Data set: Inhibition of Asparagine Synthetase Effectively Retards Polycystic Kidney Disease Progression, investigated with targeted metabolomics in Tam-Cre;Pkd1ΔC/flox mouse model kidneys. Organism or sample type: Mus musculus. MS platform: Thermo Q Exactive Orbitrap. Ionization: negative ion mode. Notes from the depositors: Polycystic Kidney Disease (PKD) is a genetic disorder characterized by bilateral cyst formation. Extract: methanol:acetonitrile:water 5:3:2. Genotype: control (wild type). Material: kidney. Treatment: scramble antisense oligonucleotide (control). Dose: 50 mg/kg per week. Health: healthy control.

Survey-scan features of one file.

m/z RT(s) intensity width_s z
116.928 214 1.7e8 4 -
118.927 214 5.0e6 3 -
145.963 214 2.1e6 7 -
510.365 215 1.4e6 14 -
747.518 215 6.3e6 8 1
112.986 215 8.8e5 2 -
118.933 216 1.4e6 2 -
116.926 216 1.2e6 2 -
117.929 217 1.9e7 2 1
114.934 217 8.5e6 5 -
118.933 217 1.6e6 8 -
156.945 217 9.1e5 5 -
112.986 217 8.8e5 8 -
509.362 218 4.4e6 48 -
159.939 218 1.9e6 1 -
221.121 218 1.2e6 33 -
145.963 218 2.1e6 2 -
159.939 219 1.4e6 5 -
116.928 219 1.5e8 3 -
283.264 220 3.0e7 4 1
613.560 220 2.0e6 5 1
445.372 220 1.2e6 4 1
379.252 220 9.6e5 4 1
511.358 221 1.6e6 14 -
116.929 221 1.3e8 1 1
341.174 221 2.2e6 14 1
117.929 222 1.4e7 2 -
118.927 222 3.6e6 4 -
221.121 223 1.4e6 8 -
106.041 223 8.4e5 2 -
145.963 223 2.0e6 6 -
365.218 224 1.6e6 16 1
305.197 224 1.2e6 6 1
375.294 225 1.7e7 3 1
519.391 225 3.4e6 3 1
351.203 225 2.2e6 4 1
773.534 225 1.7e6 5 1
88.004 225 1.1e6 2 -
874.491 225 1.0e6 2 1
810.529 225 1.0e6 2 1
802.560 225 6.1e6 3 1
826.560 225 2.3e6 2 1
830.592 225 2.1e6 2 1
828.577 225 1.1e6 2 1
89.024 225 1.1e6 4 -
239.078 225 9.2e5 8 -
816.576 226 5.5e6 2 1
840.576 226 2.2e6 2 1
844.607 226 1.7e6 2 1
145.963 226 1.9e6 4 -
134.895 227 4.7e6 6 -
136.892 227 1.5e6 3 -
602.346 227 9.7e5 1 1
452.278 227 1.3e6 2 1
141.017 227 1.2e6 2 1
626.346 227 8.3e5 1 1
122.970 228 8.2e5 1 -
276.875 228 1.4e6 2 -
198.897 229 9.7e5 3 -
196.902 229 1.3e6 3 -
134.895 230 2.9e6 2 -
578.346 230 1.4e6 2 1
564.331 230 8.4e5 2 1
602.346 230 8.3e5 2 1
116.929 231 4.9e6 1 -
145.963 232 1.7e6 4 -
116.929 233 5.7e6 2 -
194.906 233 4.4e6 22 -
134.895 233 2.4e6 1 -
116.929 234 5.6e6 1 -
134.895 236 1.6e6 2 -
294.831 236 2.8e6 12 1
216.854 236 2.3e6 8 -
116.929 238 5.2e6 1 -
116.929 240 4.6e6 1 -
116.929 240 4.5e6 2 -
145.963 241 1.6e6 5 -
116.929 242 4.1e6 3 -
116.929 245 3.5e6 8 -
141.017 249 1.3e6 7 1
83.025 252 7.8e5 2 -
145.963 252 1.5e6 3 -
83.025 253 9.8e5 2 -
116.929 253 2.4e6 9 -
83.025 254 1.2e6 2 -
145.963 254 1.6e6 2 -
145.963 255 1.5e6 4 -
145.963 260 1.5e6 9 -
116.929 261 2.0e6 5 -
83.025 262 1.2e6 2 -
83.025 263 1.0e6 2 -
83.025 265 1.1e6 1 -
83.025 266 1.2e6 1 -
116.929 266 1.9e6 2 -
116.929 268 1.7e6 2 -
145.963 268 1.5e6 5 -
116.929 269 1.8e6 1 -
83.025 270 1.1e6 3 -
116.929 272 1.7e6 5 -
83.025 273 1.0e6 5 -
145.963 274 1.5e6 2 -
116.929 276 1.6e6 4 -
145.963 277 1.4e6 1 -
194.906 277 1.3e6 11 -
145.963 279 1.5e6 7 -
116.929 280 1.6e6 5 -
116.929 284 1.5e6 3 -
145.963 284 1.4e6 1 -
83.025 285 1.0e6 3 -
116.929 286 1.5e6 2 -
83.025 286 9.2e5 1 -
116.929 289 1.4e6 3 -
145.963 291 1.5e6 6 -
116.929 293 1.4e6 4 -
116.929 295 1.4e6 5 -
145.963 296 1.5e6 5 -
